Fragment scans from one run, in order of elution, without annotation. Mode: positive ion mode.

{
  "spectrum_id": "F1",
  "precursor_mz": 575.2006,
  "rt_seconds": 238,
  "ions": [[133.1002, 9], [203.1452, 7], [261.1093, 42], [329.2189, 6], [337.1029, 100], [338.1057, 33], [339.0482, 8], [339.1105, 8], [339.1723, 7], [340.0675, 7], [358.0824, 14], [366.1361, 12], [523.3647, 6], [561.8295, 7]]
}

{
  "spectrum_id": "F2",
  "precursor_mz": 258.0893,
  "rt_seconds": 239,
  "ions": [[105.0320, 31], [163.0736, 100], [164.0776, 11], [239.1268, 28], [240.1302, 8]]
}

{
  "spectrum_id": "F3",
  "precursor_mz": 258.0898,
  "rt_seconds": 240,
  "ions": [[105.0323, 40], [163.0737, 100], [164.0760, 16], [165.0804, 4], [239.1256, 57], [240.1279, 21]]
}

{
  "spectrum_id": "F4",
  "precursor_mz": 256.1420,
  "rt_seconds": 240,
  "ions": [[95.0832, 5], [105.0317, 20], [163.0737, 100], [164.0777, 20], [239.1268, 5]]
}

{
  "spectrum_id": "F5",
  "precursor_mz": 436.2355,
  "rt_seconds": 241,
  "ions": [[111.0427, 21], [113.0580, 6], [155.0674, 34], [173.0782, 6], [213.1131, 7], [217.1052, 6], [227.1242, 7], [236.0761, 6], [245.1359, 11], [389.1774, 8], [401.2156, 14], [402.2147, 8], [433.2061, 100], [434.2081, 83]]
}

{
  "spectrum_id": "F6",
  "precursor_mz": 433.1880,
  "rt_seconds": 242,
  "ions": [[99.0448, 14], [111.0425, 50], [113.0572, 25], [127.0739, 24], [155.0694, 100], [156.0707, 14], [173.0793, 13], [217.1053, 36], [261.1096, 16], [261.1343, 13], [345.1504, 20], [359.2574, 13], [389.1801, 74], [390.1781, 22]]
}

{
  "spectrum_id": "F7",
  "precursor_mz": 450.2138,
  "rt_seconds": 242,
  "ions": [[155.0684, 12], [433.2053, 100], [434.2087, 19], [435.2104, 5]]
}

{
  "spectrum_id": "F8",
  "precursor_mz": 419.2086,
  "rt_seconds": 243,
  "ions": [[107.0858, 6], [157.0847, 7], [189.1084, 5], [213.1094, 42], [214.1106, 13], [227.1257, 64], [228.1275, 12], [231.1219, 31], [245.1350, 33], [383.2027, 27], [384.2066, 16], [401.2148, 100], [402.2167, 42], [403.2150, 4]]
}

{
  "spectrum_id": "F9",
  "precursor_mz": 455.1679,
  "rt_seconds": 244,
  "ions": [[165.0885, 17], [179.0645, 17], [188.0415, 18], [211.1281, 17], [212.1317, 18], [218.1005, 18], [277.1464, 15], [303.2905, 18], [315.1168, 29], [336.1376, 17], [420.0641, 17], [451.2907, 21], [452.2563, 17], [453.2084, 100]]
}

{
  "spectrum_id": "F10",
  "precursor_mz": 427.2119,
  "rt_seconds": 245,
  "ions": [[149.0961, 52], [209.1167, 54], [211.1293, 63], [227.1308, 54], [233.1195, 100], [246.0742, 52], [254.9636, 52], [258.0979, 52], [267.1177, 57], [308.1400, 57], [310.1126, 100], [315.0395, 54], [341.6645, 52], [377.1012, 59]]
}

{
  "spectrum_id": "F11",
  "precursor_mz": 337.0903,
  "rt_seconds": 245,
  "ions": [[105.0357, 20], [131.0871, 21], [149.0572, 21], [157.1051, 20], [178.9954, 18], [186.1055, 21], [187.1484, 19], [203.1311, 18], [229.1128, 20], [240.2428, 18], [257.0949, 22], [263.1374, 21], [306.1573, 19], [335.2177, 100]]
}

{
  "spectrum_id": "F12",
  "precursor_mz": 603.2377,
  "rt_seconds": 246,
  "ions": [[253.1129, 5], [261.1071, 36], [262.1103, 5], [265.1391, 6], [291.2051, 5], [294.1608, 5], [325.2054, 5], [334.2030, 5], [363.1546, 5], [365.1338, 100], [366.1351, 29], [367.2109, 5], [377.2323, 5], [601.2841, 7]]
}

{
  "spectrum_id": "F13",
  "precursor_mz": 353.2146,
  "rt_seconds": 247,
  "ions": [[128.9855, 21], [135.1147, 22], [151.1128, 35], [169.1053, 20], [183.1326, 21], [197.0957, 25], [209.0618, 23], [220.0899, 23], [229.1574, 26], [255.0999, 20], [274.0834, 22], [281.0957, 24], [335.2114, 40], [351.2120, 100]]
}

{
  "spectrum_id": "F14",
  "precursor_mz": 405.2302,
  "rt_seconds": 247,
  "ions": [[125.0937, 12], [143.1045, 7], [171.1007, 11], [189.1089, 14], [217.1413, 23], [227.1258, 17], [228.1282, 5], [245.1363, 32], [246.1387, 8], [369.2240, 18], [370.2290, 13], [387.2363, 100], [388.2397, 31], [389.2419, 6]]
}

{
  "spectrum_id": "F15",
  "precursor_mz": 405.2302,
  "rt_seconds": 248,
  "ions": [[125.0928, 4], [171.0994, 11], [189.1103, 9], [199.1310, 4], [217.1412, 24], [227.1265, 15], [245.1360, 28], [246.1374, 6], [369.2246, 20], [370.2283, 6], [387.2350, 100], [388.2390, 22]]
}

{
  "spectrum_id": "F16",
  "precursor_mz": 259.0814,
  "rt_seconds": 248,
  "ions": [[91.0556, 35], [105.0330, 100], [139.0696, 38], [150.1367, 30], [156.9978, 33], [163.0715, 38], [164.0770, 33], [166.0478, 45], [187.1673, 38], [194.0927, 36], [201.1833, 38], [208.1429, 38], [215.0226, 30], [257.2456, 62]]
}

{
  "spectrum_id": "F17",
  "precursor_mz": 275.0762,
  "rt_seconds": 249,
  "ions": [[95.0851, 35], [103.0544, 43], [105.0328, 52], [106.0364, 32], [119.0854, 32], [129.0893, 32], [154.0721, 37], [161.1004, 34], [175.0856, 43], [189.1090, 35], [235.0947, 58], [241.1464, 37], [257.2542, 100], [262.0370, 34]]
}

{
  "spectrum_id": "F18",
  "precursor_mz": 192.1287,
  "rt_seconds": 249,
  "ions": [[90.9039, 11], [91.0529, 9], [92.0619, 12], [105.0328, 10], [116.9612, 10], [119.0471, 100], [120.0503, 18], [133.0176, 10], [133.1001, 11], [135.0777, 10], [135.1161, 16], [136.1218, 10], [153.9561, 11], [175.1487, 12]]
}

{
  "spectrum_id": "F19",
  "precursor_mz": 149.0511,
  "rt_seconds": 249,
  "ions": [[105.0322, 100], [105.0662, 18], [106.0369, 23], [107.0502, 21], [123.0801, 16], [146.9576, 15], [147.0578, 15]]
}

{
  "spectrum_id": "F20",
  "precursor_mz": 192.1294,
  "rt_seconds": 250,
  "ions": [[91.0521, 6], [100.0761, 7], [105.0314, 16], [109.0631, 5], [109.1005, 7], [109.9599, 5], [119.0475, 100], [120.0512, 14], [121.0571, 6], [131.0843, 7], [133.1002, 10], [149.9639, 6], [175.1488, 17], [184.0876, 8]]
}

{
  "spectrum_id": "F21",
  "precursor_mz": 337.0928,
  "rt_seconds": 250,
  "ions": [[100.0492, 22], [130.0784, 24], [133.0635, 24], [144.9761, 26], [195.0606, 25], [219.0882, 22], [226.1241, 28], [243.1698, 30], [273.1101, 22], [297.0628, 29], [303.2213, 26], [305.1736, 37], [317.2735, 28], [335.2176, 100]]
}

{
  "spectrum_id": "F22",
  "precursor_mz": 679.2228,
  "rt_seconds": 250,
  "ions": [[106.0610, 7], [161.0872, 5], [230.1178, 5], [306.1816, 6], [317.8297, 6], [337.1023, 51], [338.1035, 10], [365.1335, 100], [365.2224, 8], [366.1371, 19], [367.1371, 11], [610.3502, 6], [677.3488, 6], [677.4022, 6]]
}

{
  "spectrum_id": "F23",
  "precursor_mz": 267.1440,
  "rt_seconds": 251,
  "ions": [[115.0736, 38], [121.0991, 40], [123.1176, 43], [133.1016, 43], [141.1216, 48], [143.1039, 56], [182.1076, 48], [209.1199, 100], [210.1154, 49], [213.1261, 40], [231.1385, 38], [233.0222, 37], [249.1438, 81], [250.2049, 37]]
}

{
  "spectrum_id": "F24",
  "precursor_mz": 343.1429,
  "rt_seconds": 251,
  "ions": [[105.0316, 45], [106.0352, 6], [107.0173, 5], [159.0247, 5], [162.9371, 5], [163.0740, 100], [164.0756, 11], [174.0795, 5], [183.0344, 5], [241.2422, 5], [281.1825, 5], [306.1259, 5], [311.0819, 5], [319.0999, 5]]
}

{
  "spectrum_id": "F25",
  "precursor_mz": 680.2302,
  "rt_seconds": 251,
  "ions": [[117.0677, 13], [131.0826, 8], [241.0693, 6], [271.0834, 10], [319.1816, 9], [328.2204, 6], [337.1033, 49], [338.1056, 13], [351.1816, 6], [365.1339, 100], [366.1383, 26], [367.1367, 9], [408.2421, 6], [583.3295, 6]]
}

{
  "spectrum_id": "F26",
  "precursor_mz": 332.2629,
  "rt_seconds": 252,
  "ions": [[91.0537, 4], [105.0317, 43], [122.0357, 5], [140.0867, 5], [145.0694, 4], [149.0581, 100], [150.0641, 6], [151.0615, 9], [184.0445, 5], [234.0765, 5], [286.1483, 5], [304.1499, 5], [314.2733, 18], [329.1324, 5]]
}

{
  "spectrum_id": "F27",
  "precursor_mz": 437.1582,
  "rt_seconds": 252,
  "ions": [[163.0779, 12], [201.1090, 23], [235.1313, 31], [236.1309, 30], [273.1725, 12], [297.1592, 14], [317.1347, 28], [318.1327, 12], [377.1555, 100], [378.1600, 37], [401.2119, 21], [434.2252, 11], [435.2364, 23], [435.2669, 40]]
}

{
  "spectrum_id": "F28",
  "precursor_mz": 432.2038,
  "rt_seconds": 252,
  "ions": [[105.0675, 14], [119.0877, 15], [132.0860, 9], [161.0898, 14], [175.1128, 11], [181.0484, 9], [208.0706, 15], [211.1310, 10], [227.1227, 11], [235.1303, 100], [236.1359, 25], [295.1529, 64], [296.1575, 18], [395.2415, 10]]
}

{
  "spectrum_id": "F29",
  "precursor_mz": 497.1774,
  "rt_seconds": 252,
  "ions": [[105.0336, 21], [123.0414, 29], [131.0803, 28], [159.1175, 24], [183.1017, 20], [259.0917, 100], [260.0918, 30], [261.1066, 90], [262.1115, 43], [275.1279, 24], [335.6604, 23], [353.1104, 23], [377.1512, 26], [437.1755, 41]]
}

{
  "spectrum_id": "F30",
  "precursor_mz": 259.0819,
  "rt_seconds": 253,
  "ions": [[106.0386, 51], [153.0943, 51], [163.0742, 80], [164.0760, 100], [167.1417, 49], [201.0764, 47], [220.1077, 59], [222.1151, 47], [223.1282, 61], [227.0569, 61], [236.1102, 57], [238.0967, 55], [243.2350, 47], [257.2519, 49]]
}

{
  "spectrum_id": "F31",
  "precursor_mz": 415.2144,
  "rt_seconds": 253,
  "ions": [[107.0832, 17], [125.0944, 26], [128.0637, 11], [143.1015, 17], [171.0996, 37], [189.1097, 28], [227.1270, 100], [235.1407, 11], [257.1396, 11], [259.0897, 28], [261.1039, 29], [342.2159, 14], [378.2062, 11], [397.2221, 40]]
}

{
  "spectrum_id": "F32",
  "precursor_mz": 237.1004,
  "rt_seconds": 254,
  "ions": [[105.0325, 33], [115.0734, 17], [121.0659, 7], [123.1133, 6], [125.0940, 7], [163.0734, 100], [164.0782, 9], [169.0693, 7], [183.0264, 7], [201.0905, 6], [212.9521, 6], [220.1018, 7], [226.0973, 6], [235.1729, 6]]
}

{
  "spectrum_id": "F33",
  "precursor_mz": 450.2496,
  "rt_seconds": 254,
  "ions": [[125.0941, 9], [135.0778, 5], [171.0997, 7], [227.1257, 63], [228.1313, 8], [245.1371, 94], [246.1396, 23], [397.2230, 28], [398.2296, 11], [415.2306, 100], [416.2354, 19]]
}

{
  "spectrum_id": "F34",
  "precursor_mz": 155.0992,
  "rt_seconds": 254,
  "ions": [[95.0479, 11], [95.0837, 7], [109.1001, 100], [110.1031, 12], [137.0946, 29]]
}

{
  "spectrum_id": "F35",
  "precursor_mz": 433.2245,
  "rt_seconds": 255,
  "ions": [[133.0842, 8], [171.0967, 11], [227.1272, 43], [245.1367, 100], [246.1395, 14], [274.1560, 8], [339.1591, 8], [395.2449, 9], [396.3908, 8], [397.2223, 10], [399.2499, 9], [415.2301, 49], [416.2378, 16], [431.2318, 9]]
}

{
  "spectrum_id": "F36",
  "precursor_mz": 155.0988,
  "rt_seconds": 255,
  "ions": [[95.0496, 7], [95.0862, 7], [109.1000, 100], [110.1033, 10], [119.0846, 6], [137.0940, 21]]
}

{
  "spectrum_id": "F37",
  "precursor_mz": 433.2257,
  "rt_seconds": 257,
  "ions": [[125.0947, 6], [227.1256, 68], [228.1292, 10], [245.1368, 52], [246.1416, 4], [397.2208, 24], [398.2265, 5], [415.2319, 100], [416.2328, 20], [417.2381, 5]]
}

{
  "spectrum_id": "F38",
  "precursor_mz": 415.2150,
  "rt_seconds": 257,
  "ions": [[97.1000, 13], [125.0936, 16], [135.0778, 9], [171.0990, 43], [172.1105, 10], [189.1098, 46], [227.0700, 8], [227.1266, 100], [228.1300, 16], [245.1301, 8], [261.1086, 26], [379.2555, 8], [397.2200, 35], [398.2283, 9]]
}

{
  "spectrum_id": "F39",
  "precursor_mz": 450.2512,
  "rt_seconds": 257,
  "ions": [[171.0980, 6], [227.1262, 74], [228.1284, 6], [245.1365, 57], [246.1390, 7], [397.2188, 18], [398.2239, 5], [415.2314, 100], [416.2332, 18]]
}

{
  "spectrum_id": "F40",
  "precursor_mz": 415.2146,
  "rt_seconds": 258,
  "ions": [[105.0663, 7], [125.0957, 28], [143.1054, 8], [171.1001, 20], [189.1103, 36], [190.1152, 10], [209.1147, 7], [227.1262, 100], [228.1276, 15], [261.1073, 8], [397.2166, 23], [398.2227, 13], [413.2238, 7], [413.2607, 7]]
}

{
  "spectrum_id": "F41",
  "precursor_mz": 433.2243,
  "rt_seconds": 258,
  "ions": [[107.0843, 7], [125.0945, 10], [171.0994, 5], [189.1103, 9], [227.1259, 99], [228.1292, 11], [245.1356, 72], [246.1396, 7], [397.2208, 42], [398.2219, 16], [399.2204, 5], [415.2309, 100], [416.2333, 25], [417.2379, 7]]
}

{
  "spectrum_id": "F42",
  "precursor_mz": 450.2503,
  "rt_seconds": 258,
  "ions": [[97.0979, 11], [107.0845, 7], [125.0940, 15], [163.0691, 6], [171.1001, 6], [227.1258, 62], [228.1286, 16], [245.1360, 41], [246.1430, 5], [397.2200, 46], [398.2240, 9], [415.2298, 100], [416.2339, 36], [417.2350, 7]]
}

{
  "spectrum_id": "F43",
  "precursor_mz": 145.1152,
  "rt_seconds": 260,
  "ions": [[102.0939, 12], [102.9010, 9], [103.0739, 100], [104.0072, 9], [104.0741, 10], [107.0852, 12], [109.1020, 39], [111.0194, 11], [111.0776, 9], [115.0742, 19], [117.0889, 63], [124.0104, 9], [124.0458, 11], [127.0801, 15]]
}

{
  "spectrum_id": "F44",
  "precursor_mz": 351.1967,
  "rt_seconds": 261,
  "ions": [[116.9989, 50], [143.0968, 48], [177.0880, 42], [189.1063, 50], [195.0968, 52], [204.1070, 42], [224.1314, 48], [227.1028, 46], [227.1237, 56], [228.1616, 42], [249.1023, 42], [313.1859, 54], [332.1981, 44], [349.1980, 100]]
}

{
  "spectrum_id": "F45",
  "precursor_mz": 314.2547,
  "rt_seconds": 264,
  "ions": [[105.0326, 35], [106.0406, 6], [135.1194, 6], [147.1241, 6], [148.9819, 6], [149.0581, 100], [163.1148, 6], [177.0874, 29], [183.9689, 6], [222.0912, 6], [247.2482, 6], [252.1711, 9], [253.0812, 6], [296.1281, 7]]
}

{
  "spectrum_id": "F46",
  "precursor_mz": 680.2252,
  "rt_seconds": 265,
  "ions": [[105.0724, 6], [121.1118, 6], [248.1430, 6], [253.0939, 6], [304.1533, 6], [337.1024, 63], [338.1053, 25], [352.2106, 7], [365.1346, 100], [366.1347, 30], [367.1426, 10], [445.3217, 6], [641.4448, 6], [678.2166, 7]]
}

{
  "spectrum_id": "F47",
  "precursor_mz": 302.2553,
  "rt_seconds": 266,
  "ions": [[139.0860, 9], [183.1742, 17], [203.1424, 13], [207.1388, 12], [225.0610, 8], [225.1539, 8], [234.2103, 9], [236.2365, 32], [249.1839, 10], [264.2295, 9], [265.1812, 11], [266.2458, 100], [267.2485, 18], [284.2571, 13]]
}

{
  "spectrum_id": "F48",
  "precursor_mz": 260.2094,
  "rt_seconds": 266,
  "ions": [[106.0839, 94], [107.0852, 20], [132.9786, 22], [196.1367, 20], [198.2165, 19], [199.1658, 100], [200.0829, 20], [200.1747, 18], [201.1355, 16], [223.0968, 20], [225.1511, 16], [226.0344, 17], [232.1186, 16], [251.1083, 20]]
}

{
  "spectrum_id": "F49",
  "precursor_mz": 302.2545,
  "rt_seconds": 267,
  "ions": [[183.1732, 9], [184.1038, 4], [236.2339, 15], [237.2372, 5], [264.2281, 6], [265.1423, 4], [266.2458, 100], [267.2466, 25], [284.2583, 10], [285.2621, 6]]
}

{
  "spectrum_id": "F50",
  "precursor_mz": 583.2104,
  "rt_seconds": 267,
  "ions": [[128.0659, 56], [131.0848, 100], [157.1010, 70], [163.1071, 61], [181.0440, 56], [343.1748, 61], [345.2013, 84], [350.1168, 63], [366.0638, 63], [400.7010, 61], [409.1115, 58], [463.3611, 61], [581.3612, 77], [581.4558, 61]]
}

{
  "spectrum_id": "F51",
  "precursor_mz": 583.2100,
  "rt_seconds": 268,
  "ions": [[93.0662, 75], [102.0679, 56], [128.0614, 60], [185.1142, 56], [267.1561, 77], [301.1064, 63], [313.1684, 60], [350.7087, 60], [463.1859, 87], [523.2087, 75], [579.3547, 63], [580.3484, 81], [581.3124, 94], [581.3632, 100]]
}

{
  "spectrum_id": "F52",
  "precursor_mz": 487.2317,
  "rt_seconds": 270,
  "ions": [[171.0993, 17], [197.1151, 11], [209.1501, 11], [227.1263, 87], [228.1273, 14], [245.1361, 59], [246.1373, 10], [261.1102, 11], [299.1463, 26], [433.3060, 13], [451.2416, 11], [469.2411, 100], [470.2453, 41], [487.2267, 10]]
}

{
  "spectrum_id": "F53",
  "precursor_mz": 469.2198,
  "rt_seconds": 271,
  "ions": [[121.0658, 76], [125.0999, 65], [151.0737, 68], [153.0472, 62], [165.0860, 70], [223.1294, 65], [233.0817, 89], [247.9645, 68], [261.1097, 92], [299.1120, 81], [373.1616, 65], [433.2483, 100], [449.2573, 68], [449.6535, 73]]
}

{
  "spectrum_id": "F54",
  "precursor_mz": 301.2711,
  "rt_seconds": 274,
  "ions": [[108.0832, 5], [109.0984, 4], [113.0568, 12], [121.0986, 5], [177.0880, 9], [183.0289, 5], [185.1113, 6], [205.1620, 5], [224.0658, 5], [240.2305, 100], [241.2340, 21], [269.0869, 5], [285.2760, 9], [287.1512, 5]]
}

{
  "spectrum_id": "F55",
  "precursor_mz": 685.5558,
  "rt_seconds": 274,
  "ions": [[105.0662, 5], [131.0848, 5], [183.1736, 9], [227.1506, 4], [240.2303, 100], [241.2335, 19], [242.2312, 6], [343.2927, 58], [344.2953, 16], [365.2801, 6], [386.2361, 4], [403.1983, 5], [412.2002, 5], [489.2758, 4]]
}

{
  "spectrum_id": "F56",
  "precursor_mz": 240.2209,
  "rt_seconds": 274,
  "ions": [[99.0415, 10], [105.0321, 43], [106.0343, 13], [123.1153, 7], [147.0878, 9], [149.0595, 8], [150.9808, 7], [163.0736, 100], [164.0751, 35], [179.1043, 8], [183.1706, 18], [195.8888, 7], [223.1277, 9], [233.0766, 8]]
}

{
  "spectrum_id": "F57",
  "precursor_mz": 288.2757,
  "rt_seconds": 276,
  "ions": [[177.0906, 20], [189.1308, 17], [205.0909, 17], [205.1877, 20], [240.2311, 20], [241.2301, 41], [242.2510, 24], [253.1741, 33], [254.2448, 91], [255.2428, 29], [262.1465, 18], [271.1913, 18], [272.2552, 100], [273.1888, 26]]
}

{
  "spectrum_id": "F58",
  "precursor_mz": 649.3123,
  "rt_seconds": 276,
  "ions": [[129.0690, 13], [149.0590, 20], [165.0910, 8], [213.1086, 11], [229.0754, 8], [309.2036, 9], [315.1215, 13], [337.1043, 100], [337.1517, 8], [338.1047, 31], [365.1369, 9], [367.8842, 9], [401.2071, 14], [631.3225, 20]]
}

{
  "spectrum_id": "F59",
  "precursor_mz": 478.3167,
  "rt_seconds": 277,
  "ions": [[97.0670, 11], [122.0961, 13], [147.1192, 10], [149.0814, 13], [177.0933, 10], [201.1524, 11], [206.1015, 18], [224.1146, 12], [280.2684, 10], [298.2702, 17], [316.2825, 100], [317.2870, 10], [331.2240, 12], [337.0984, 10]]
}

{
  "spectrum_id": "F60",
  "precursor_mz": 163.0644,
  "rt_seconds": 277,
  "ions": [[100.0790, 8], [105.0328, 100], [106.0355, 19], [130.0580, 6], [135.1147, 7], [138.0259, 6], [142.0632, 6], [147.0830, 6]]
}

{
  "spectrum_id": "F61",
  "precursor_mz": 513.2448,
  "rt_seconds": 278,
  "ions": [[124.0813, 50], [129.0826, 50], [143.1030, 88], [155.1054, 54], [203.1423, 58], [210.1585, 52], [217.9655, 52], [229.0965, 92], [339.1552, 52], [354.1871, 70], [477.3199, 76], [481.2875, 100], [493.2873, 62], [493.3257, 78]]
}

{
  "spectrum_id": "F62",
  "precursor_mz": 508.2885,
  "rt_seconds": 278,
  "ions": [[105.0703, 10], [111.0413, 32], [129.0536, 10], [201.1091, 17], [273.1668, 100], [274.1730, 27], [365.1248, 12], [401.2171, 99], [402.2213, 15], [473.2730, 96], [474.2754, 25], [492.2867, 12], [493.2903, 11], [505.2803, 15]]
}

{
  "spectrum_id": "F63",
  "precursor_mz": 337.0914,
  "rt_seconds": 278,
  "ions": [[112.9254, 21], [168.1733, 20], [181.1617, 18], [219.0587, 18], [245.0591, 17], [248.0710, 17], [248.1806, 18], [260.1353, 20], [269.0869, 19], [301.0959, 17], [307.1738, 17], [334.3030, 20], [335.1824, 100], [335.2162, 100]]
}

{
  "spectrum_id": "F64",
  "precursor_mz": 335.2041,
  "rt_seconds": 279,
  "ions": [[123.0801, 28], [125.0932, 34], [149.0585, 100], [150.0613, 36], [191.0772, 28], [191.0992, 27], [199.1497, 27], [253.0622, 28], [261.1400, 29], [280.2298, 29], [301.2270, 29], [317.1814, 28], [325.1588, 31], [333.2062, 34]]
}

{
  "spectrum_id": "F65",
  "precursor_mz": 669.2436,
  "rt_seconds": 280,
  "ions": [[131.0803, 93], [183.1139, 71], [197.0177, 74], [257.1428, 76], [335.2309, 62], [337.1055, 88], [343.1539, 98], [353.0791, 74], [353.1851, 100], [429.1880, 62], [430.1895, 67], [435.2599, 69], [483.2699, 71], [667.3367, 86]]
}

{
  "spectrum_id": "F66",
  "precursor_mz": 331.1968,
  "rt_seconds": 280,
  "ions": [[105.0318, 33], [109.1006, 9], [124.0880, 10], [125.0936, 7], [149.0582, 100], [150.0604, 11], [151.1114, 6], [171.1025, 31], [189.1104, 13], [227.1298, 6], [279.1948, 17], [297.2001, 7], [316.2545, 7], [316.2793, 6]]
}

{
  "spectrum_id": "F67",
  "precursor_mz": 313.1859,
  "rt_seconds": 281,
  "ions": [[105.0326, 18], [109.0985, 12], [121.0965, 8], [125.0955, 8], [149.0579, 100], [150.0663, 12], [151.0775, 9], [163.1123, 8], [177.0870, 21], [197.1377, 7], [206.0631, 7], [239.0486, 8], [241.1620, 9], [279.1957, 13]]
}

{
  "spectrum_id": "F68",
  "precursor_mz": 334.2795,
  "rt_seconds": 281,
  "ions": [[95.0844, 6], [102.0526, 5], [105.0322, 21], [120.0627, 5], [149.0586, 100], [150.0607, 25], [238.2439, 6], [279.1895, 10], [280.2582, 13], [297.1669, 5], [298.2728, 18], [316.2824, 44], [317.2873, 16], [332.2779, 5]]
}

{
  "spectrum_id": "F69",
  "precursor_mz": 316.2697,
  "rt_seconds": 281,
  "ions": [[105.0321, 18], [149.0578, 46], [150.0613, 8], [178.0903, 5], [248.2296, 6], [250.2503, 21], [251.2523, 4], [263.2366, 4], [280.2619, 100], [281.2668, 28], [282.2715, 5], [298.2727, 9]]
}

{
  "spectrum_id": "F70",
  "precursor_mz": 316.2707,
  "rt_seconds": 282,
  "ions": [[105.0324, 8], [109.0990, 5], [149.0577, 23], [177.0895, 5], [197.1874, 6], [214.2144, 4], [248.2365, 6], [250.2516, 23], [251.2501, 5], [262.2497, 4], [280.2620, 100], [281.2653, 32], [282.2673, 4], [298.2721, 8]]
}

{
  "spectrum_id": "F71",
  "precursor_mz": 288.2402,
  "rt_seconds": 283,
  "ions": [[88.0739, 4], [106.0852, 29], [227.1985, 100], [228.2036, 19]]
}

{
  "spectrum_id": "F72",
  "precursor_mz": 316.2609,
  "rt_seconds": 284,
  "ions": [[105.0328, 41], [106.0337, 9], [124.9931, 7], [141.0909, 7], [149.0579, 100], [150.0603, 13], [151.0639, 8], [153.1284, 7], [157.0153, 7], [177.0894, 26], [250.2551, 8], [280.2635, 38], [288.0987, 8], [298.3079, 8]]
}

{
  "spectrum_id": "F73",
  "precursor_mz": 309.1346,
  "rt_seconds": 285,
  "ions": [[107.0455, 90], [115.0516, 46], [161.0587, 71], [162.0634, 100], [185.0963, 64], [215.1063, 56], [229.0861, 75], [235.0754, 66], [236.0757, 66], [255.0973, 65], [277.1212, 83], [289.1821, 74], [291.1907, 79], [307.1905, 62]]
}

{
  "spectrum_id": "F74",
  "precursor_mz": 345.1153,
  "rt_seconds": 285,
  "ions": [[98.9723, 9], [105.0321, 43], [122.0346, 5], [158.0634, 5], [160.0794, 4], [163.0738, 100], [164.0769, 14], [167.0690, 4], [177.0958, 4], [189.1090, 7], [206.9572, 5], [217.0799, 6], [240.2286, 16], [241.2359, 4]]
}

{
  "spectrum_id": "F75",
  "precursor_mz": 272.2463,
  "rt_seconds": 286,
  "ions": [[100.0773, 6], [109.0939, 6], [113.0945, 5], [127.1115, 6], [132.0815, 6], [139.1064, 5], [175.1514, 6], [224.2359, 9], [233.0617, 6], [236.2314, 10], [253.1824, 6], [254.2459, 100], [255.2486, 19], [257.2428, 7]]
}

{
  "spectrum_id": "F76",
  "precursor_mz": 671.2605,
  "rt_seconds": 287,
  "ions": [[105.0296, 51], [149.0588, 49], [155.0688, 68], [163.0749, 69], [315.1216, 62], [331.1788, 60], [343.1514, 60], [365.1387, 41], [455.1871, 41], [544.2411, 41], [609.2570, 46], [651.3134, 88], [668.3315, 60], [669.2710, 100]]
}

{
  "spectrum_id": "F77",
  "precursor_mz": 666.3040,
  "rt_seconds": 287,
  "ions": [[111.0443, 13], [127.0746, 11], [155.0681, 69], [169.1055, 9], [173.0815, 14], [217.1017, 33], [295.1129, 7], [365.1369, 13], [366.1355, 7], [407.2083, 9], [649.3058, 100], [650.3099, 56], [651.3080, 22], [663.2949, 7]]
}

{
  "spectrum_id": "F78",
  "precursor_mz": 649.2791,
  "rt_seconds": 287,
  "ions": [[111.0450, 23], [113.0564, 27], [127.0748, 13], [137.0583, 14], [149.0589, 14], [155.0690, 53], [156.0701, 16], [173.0786, 15], [177.0854, 18], [217.1038, 19], [337.1031, 100], [338.1068, 20], [365.1300, 17], [382.7394, 12]]
}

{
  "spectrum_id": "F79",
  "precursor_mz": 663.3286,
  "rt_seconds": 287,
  "ions": [[111.0428, 27], [127.0729, 21], [137.0583, 15], [155.0691, 78], [173.0783, 16], [217.1085, 25], [267.1468, 13], [349.1892, 16], [365.1337, 44], [527.2503, 27], [649.3068, 100], [650.3047, 23], [651.3108, 12], [661.3860, 12]]
}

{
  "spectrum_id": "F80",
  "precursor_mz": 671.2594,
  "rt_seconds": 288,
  "ions": [[126.0495, 24], [137.0932, 24], [149.0613, 35], [155.0675, 26], [155.0856, 23], [225.0849, 23], [233.1436, 38], [288.2879, 35], [315.1202, 33], [343.1484, 43], [361.1241, 24], [489.1440, 27], [565.7902, 27], [669.2686, 100]]
}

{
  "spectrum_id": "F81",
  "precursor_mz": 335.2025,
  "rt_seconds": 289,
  "ions": [[105.0316, 49], [106.0363, 34], [125.0932, 32], [135.1170, 59], [149.0564, 56], [150.0607, 100], [151.0639, 32], [151.1128, 37], [210.0173, 34], [235.0941, 34], [251.2280, 37], [257.1107, 34], [315.1699, 38], [333.1974, 53]]
}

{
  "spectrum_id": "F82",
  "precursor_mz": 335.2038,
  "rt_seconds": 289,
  "ions": [[105.0326, 39], [119.0833, 41], [120.0485, 44], [149.0587, 100], [150.0612, 68], [165.1243, 41], [194.0982, 41], [205.1991, 41], [220.1016, 44], [288.2323, 46], [316.2839, 80], [317.2897, 41], [333.1606, 41], [333.2027, 98]]
}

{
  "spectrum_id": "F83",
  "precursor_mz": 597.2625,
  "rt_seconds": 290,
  "ions": [[97.0669, 61], [107.0481, 61], [199.0992, 76], [235.0447, 66], [238.0137, 61], [260.0327, 63], [288.2805, 71], [381.0608, 73], [429.2083, 68], [458.7504, 61], [477.7217, 61], [560.3505, 63], [561.3063, 66], [595.3440, 100]]
}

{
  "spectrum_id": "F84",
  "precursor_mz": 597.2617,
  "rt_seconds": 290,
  "ions": [[126.1026, 55], [133.1025, 55], [147.0775, 51], [153.0929, 53], [161.0999, 47], [163.0710, 68], [171.1150, 55], [178.9992, 47], [183.0721, 47], [246.1209, 53], [335.1689, 53], [366.1388, 49], [409.2430, 49], [595.3354, 100]]
}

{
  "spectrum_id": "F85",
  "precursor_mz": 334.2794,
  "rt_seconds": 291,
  "ions": [[95.0890, 7], [105.0317, 18], [107.0379, 6], [142.0750, 6], [149.0583, 100], [150.0614, 12], [163.1072, 6], [263.0842, 6], [298.2720, 11], [299.2806, 6], [305.1423, 6], [315.2154, 6], [316.2857, 6], [332.3097, 13]]
}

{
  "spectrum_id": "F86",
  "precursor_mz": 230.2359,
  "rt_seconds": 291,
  "ions": [[105.0310, 87], [121.1009, 50], [129.0488, 39], [135.0385, 50], [149.0588, 100], [149.1009, 54], [155.0733, 44], [167.1463, 48], [169.1158, 46], [193.0058, 44], [209.0649, 41], [211.0964, 39], [212.2366, 39], [228.2706, 54]]
}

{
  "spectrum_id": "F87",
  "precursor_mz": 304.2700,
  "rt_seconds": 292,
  "ions": [[113.0618, 16], [124.1190, 18], [236.1037, 18], [238.2483, 25], [241.0848, 18], [257.2735, 33], [258.1703, 16], [261.1144, 16], [268.2578, 72], [271.1981, 17], [285.2747, 24], [286.2713, 100], [287.2716, 38], [302.2148, 17]]
}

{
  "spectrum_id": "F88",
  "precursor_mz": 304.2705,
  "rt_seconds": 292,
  "ions": [[105.0686, 27], [115.1120, 16], [118.0818, 15], [141.0933, 16], [179.1417, 20], [191.1046, 34], [251.2280, 25], [256.2616, 80], [268.2617, 66], [269.2616, 32], [285.2743, 32], [286.2705, 100], [287.2221, 16], [287.2864, 26]]
}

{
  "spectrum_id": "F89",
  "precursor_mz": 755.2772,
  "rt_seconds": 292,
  "ions": [[131.0871, 41], [139.0345, 41], [181.1002, 56], [185.0951, 44], [195.1112, 100], [243.1202, 44], [253.1554, 81], [305.2812, 41], [473.2306, 47], [590.2717, 41], [658.7200, 44], [695.2975, 46], [751.3843, 44], [753.3925, 56]]
}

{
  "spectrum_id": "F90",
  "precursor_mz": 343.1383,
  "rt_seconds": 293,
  "ions": [[105.0328, 60], [106.0395, 5], [109.1005, 5], [131.0894, 6], [137.0879, 4], [163.0733, 100], [164.0777, 12], [171.1037, 4], [198.9225, 5], [233.1072, 6], [264.1171, 7], [283.2064, 4], [287.2065, 5], [327.1767, 5]]
}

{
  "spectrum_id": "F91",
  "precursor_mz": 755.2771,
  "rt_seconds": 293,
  "ions": [[135.0431, 60], [141.0682, 81], [169.0976, 65], [170.1100, 65], [193.1035, 60], [253.1569, 100], [285.0697, 54], [363.1104, 58], [365.1316, 92], [419.1479, 60], [441.2447, 54], [449.7759, 75], [515.2328, 73], [615.2930, 73]]
}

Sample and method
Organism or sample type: Homo sapiens
Acquired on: maXis
Preparation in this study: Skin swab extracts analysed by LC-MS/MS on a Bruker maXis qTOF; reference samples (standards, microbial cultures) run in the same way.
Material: skin swab
Data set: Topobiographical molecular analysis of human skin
